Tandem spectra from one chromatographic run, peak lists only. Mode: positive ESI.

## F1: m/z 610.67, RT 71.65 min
353.847; 17
592.654; 100

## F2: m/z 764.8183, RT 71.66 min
579.596; 6
689.193; 8
689.817; 8
711.755; 21
728.917; 4
729.792; 72
747.011; 42
747.819; 100

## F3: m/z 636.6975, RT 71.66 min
282.315; 2
296.330; 3
300.325; 15
328.356; 1
338.377; 2
352.393; 3
356.388; 11
604.637; 1
618.690; 3
636.700; 100

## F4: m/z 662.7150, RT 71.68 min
284.273; 38
326.396; 5
340.372; 100
356.348; 14
644.686; 12
645.699; 26

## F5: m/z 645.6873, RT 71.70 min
421.422; 13
463.446; 15
477.463; 13
491.599; 13
505.549; 13
519.519; 13
533.563; 13
561.683; 15
589.729; 17
627.695; 100

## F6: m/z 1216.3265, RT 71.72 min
608.744; 100
609.831; 15
1204.482; 6

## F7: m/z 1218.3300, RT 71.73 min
609.139; 89
609.792; 100
610.499; 40

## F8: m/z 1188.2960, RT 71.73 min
580.778; 90
581.659; 13
608.801; 100
609.666; 15

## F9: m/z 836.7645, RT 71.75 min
523.523; 10
535.568; 8
537.551; 76
549.544; 24
551.569; 35
563.565; 100
565.576; 33
577.568; 54
591.597; 22
819.867; 14

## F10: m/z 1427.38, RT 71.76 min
341.037; 49
355.064; 100
356.084; 50
357.066; 43
429.064; 96
430.116; 79
431.111; 65
432.075; 26
503.112; 46
504.134; 35

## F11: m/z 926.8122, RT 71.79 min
577.527; 11
578.532; 15
603.572; 8
604.555; 13
627.587; 17
628.555; 33
654.580; 13
892.806; 10
910.125; 19
910.854; 100

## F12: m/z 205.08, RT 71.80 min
98.960; 88
111.000; 78
111.004; 81
165.031; 100
185.193; 98

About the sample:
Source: Homo sapiens
Instrument: LTQ Orbitrap Velos
Sample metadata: material: primary human microvascular endothelial cells; treatment: icMERS-CoV infection; time: 0 h; method: lipidomics, positive mode, HSS T3 column, LTQ Orbitrap Velos; extract: MPLEx chloroform phase (lipids)
Dataset: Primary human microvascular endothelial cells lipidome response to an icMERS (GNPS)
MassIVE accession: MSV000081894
